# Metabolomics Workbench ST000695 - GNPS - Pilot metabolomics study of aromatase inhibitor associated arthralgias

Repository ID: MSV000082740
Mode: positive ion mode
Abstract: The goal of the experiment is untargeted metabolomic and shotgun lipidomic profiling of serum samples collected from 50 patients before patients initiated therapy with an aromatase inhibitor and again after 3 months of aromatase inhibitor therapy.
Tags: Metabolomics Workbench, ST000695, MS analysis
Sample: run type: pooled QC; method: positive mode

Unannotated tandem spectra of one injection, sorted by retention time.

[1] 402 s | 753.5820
184.073=14
570.521=142
612.535=27
694.511=242
731.606=22
753.583=999

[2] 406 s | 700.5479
279.266=50
337.274=999
364.262=420
460.283=46
559.506=275

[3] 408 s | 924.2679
223.063=30
266.998=29
281.051=75
297.081=32
299.061=18
341.017=107
355.070=418
359.028=22
371.101=406
415.035=17
429.088=342
445.119=238
503.107=49
519.137=49
651.141=17
889.230=204
924.267=999

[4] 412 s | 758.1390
184.073=999

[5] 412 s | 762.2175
125.000=41
184.073=999
185.076=224

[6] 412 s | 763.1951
184.073=999
185.076=282
186.077=124

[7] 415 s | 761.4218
125.000=58
184.073=999
185.076=379
759.142=114

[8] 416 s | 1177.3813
184.073=124
758.566=45
760.583=999
761.588=232
762.591=48
782.566=107
783.572=131
784.578=133
786.598=63
810.600=223
811.597=90
832.580=46
834.599=450
835.607=41
1177.368=224

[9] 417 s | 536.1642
147.066=110
149.045=62
221.085=72
281.051=999
299.062=172
326.966=166
341.018=122
415.037=290
503.107=385
519.139=288
536.165=659

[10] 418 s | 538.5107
147.066=144
149.045=84
149.062=45
221.083=71
223.075=80
264.268=193
267.016=50
281.051=729
282.052=368
283.049=999
299.062=147
300.061=68
301.060=169
326.967=95
327.965=57
328.964=212
341.018=58
342.018=47
343.016=158
415.037=68
416.036=70
417.035=495
505.106=892
520.508=317
521.136=698
538.519=44

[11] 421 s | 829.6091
184.073=684
771.607=163
811.666=63
829.607=999

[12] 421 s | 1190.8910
184.073=89
760.583=105
761.586=49
786.598=999
787.602=178
808.580=290
809.585=175
810.596=529
811.600=110
1190.883=176

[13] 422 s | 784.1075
184.073=999
185.075=69
761.583=80
762.590=73

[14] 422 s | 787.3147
125.000=68
184.073=999
185.075=200
785.071=55

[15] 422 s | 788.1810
125.000=46
184.073=999
185.076=242

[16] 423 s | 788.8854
125.000=58
184.072=999
185.075=553
186.077=291
786.074=141

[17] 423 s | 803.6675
184.072=278
786.596=256
803.659=999

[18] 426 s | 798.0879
184.073=860
185.076=80
603.536=59
625.513=118
626.518=88
749.505=163
750.512=98
786.600=999
787.603=817
788.604=73
790.611=51
798.088=203

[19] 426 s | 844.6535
184.073=109
786.598=999
844.650=159

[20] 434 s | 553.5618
252.267=59
253.271=63
264.268=652
265.272=689
282.278=90
283.282=103
505.515=54
517.516=178
535.526=999

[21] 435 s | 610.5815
59.063=179
264.265=22
311.254=41
312.261=25
313.264=40
338.281=43
339.280=25
355.075=19
534.518=18
575.493=430
593.518=59
610.586=999

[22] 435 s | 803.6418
184.073=251
185.076=35
385.273=91
386.274=74
418.298=27
662.562=24
744.586=55
745.596=541
774.587=28
775.581=39
776.624=28
777.600=28
786.590=47
787.596=51
803.637=999

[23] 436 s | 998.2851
223.063=34
266.999=37
281.051=135
297.082=39
299.061=30
341.018=140
355.070=466
359.029=28
371.101=574
415.036=32
429.089=404
445.120=380
503.106=215
519.139=78
963.249=311
998.283=999

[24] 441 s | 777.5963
184.073=250
185.077=62
307.301=49
385.271=816
386.276=999
392.291=412
393.294=329
508.283=45
509.280=74
635.536=45
636.540=531
759.547=85

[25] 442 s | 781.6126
184.073=14
598.551=110
640.570=39
722.543=218
781.613=999

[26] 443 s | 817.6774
184.072=278
465.341=21
758.520=42
759.567=51
759.633=511
817.667=999

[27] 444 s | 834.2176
184.074=25
223.062=33
266.998=31
281.049=63
297.083=26
299.058=22
341.016=74
355.068=304
371.099=343
429.088=136
445.117=180
447.095=16
650.586=24
774.574=21
775.531=17
834.215=999

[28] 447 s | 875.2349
59.063=69
86.098=8
124.999=22
166.058=14
184.073=175
185.075=15
610.595=22
692.522=9
793.642=32
811.620=34
811.671=76
875.245=999

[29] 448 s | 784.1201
184.072=658
725.505=51
762.598=999
763.591=43
765.639=75

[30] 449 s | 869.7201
184.073=163
811.597=77
811.664=999
869.717=179

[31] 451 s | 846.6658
184.074=119
788.614=999
846.655=251

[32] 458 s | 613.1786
73.050=9
221.084=33
222.084=22
223.081=24
224.083=10
267.001=14
267.999=21
268.998=27
269.994=14
281.051=25
282.050=26
283.052=29
284.046=17
287.010=10
328.964=10
355.069=57
356.070=120
357.070=135
358.067=154
374.099=13
401.981=12
402.979=19
403.981=22
418.039=21
492.052=20
577.505=12
580.126=16
613.181=999

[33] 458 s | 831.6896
184.073=260
773.646=320
831.691=999

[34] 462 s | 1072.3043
221.084=33
223.063=31
266.999=37
281.051=139
297.083=41
299.061=31
341.018=133
355.070=463
359.029=28
371.101=548
415.038=34
429.089=383
445.120=438
503.108=208
519.139=89
577.125=61
799.177=26
815.214=24
1021.234=39
1037.270=403
1068.862=22
1072.304=999

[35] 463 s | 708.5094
439.201=33
495.263=156
551.325=243
607.388=323
663.450=656
667.235=78
708.508=999

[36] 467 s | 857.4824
184.073=172
195.035=338
799.660=999
857.475=693

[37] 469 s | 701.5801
59.063=187
184.070=81
195.032=11
563.386=12
563.401=18
701.571=999

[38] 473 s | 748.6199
184.072=198
607.564=129
746.185=8
748.617=999

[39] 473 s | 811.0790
184.073=371
264.268=102
612.602=78
626.586=118
627.586=508
630.610=154
750.570=136
751.578=999
792.667=370

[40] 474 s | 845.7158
184.073=173
787.667=999
845.717=153

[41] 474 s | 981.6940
184.073=119
787.666=999
981.694=238

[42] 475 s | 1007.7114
184.073=112
813.682=999
1007.707=231

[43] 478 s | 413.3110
148.889=136
162.945=97
218.022=47
232.982=778
250.992=304
264.268=67
269.000=97
293.004=832
311.012=338
353.016=75
353.064=125
404.310=208
413.310=999

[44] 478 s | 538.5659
59.063=399
195.040=117
281.058=90
344.308=33
520.518=20
521.491=96
521.529=341
538.558=999

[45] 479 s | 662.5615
289.253=42
313.273=79
337.279=84
339.288=300
363.289=117
389.303=81
627.533=999
645.542=406
662.566=583

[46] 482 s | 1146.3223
221.084=34
223.063=22
266.999=29
281.051=112
295.103=21
297.082=33
299.062=26
341.018=108
355.070=362
359.029=22
371.101=430
415.036=29
429.088=373
445.120=378
503.107=174
519.138=88
577.126=45
651.144=27
741.193=21
873.196=20
889.231=25
1095.255=41
1111.287=421
1142.639=24
1146.321=999

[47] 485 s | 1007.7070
184.074=115
813.684=999
1007.710=228

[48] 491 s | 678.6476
59.063=115
262.249=7
379.285=37
381.300=60
517.415=13
580.546=7
601.518=33
602.588=30
620.582=6
661.544=23
676.471=10
678.647=999

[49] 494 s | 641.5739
340.290=120
341.297=114
342.301=55
596.596=44
604.522=73
604.555=49
605.563=49
605.609=124
606.544=999
606.591=40
623.612=309
623.637=64
624.554=41
641.578=236

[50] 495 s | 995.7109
184.073=117
801.682=999
995.709=251

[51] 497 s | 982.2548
223.064=13
266.999=17
281.051=47
297.082=23
299.061=13
341.017=54
355.070=214
371.101=242
429.088=107
445.119=160
503.105=23
519.134=45
982.254=999
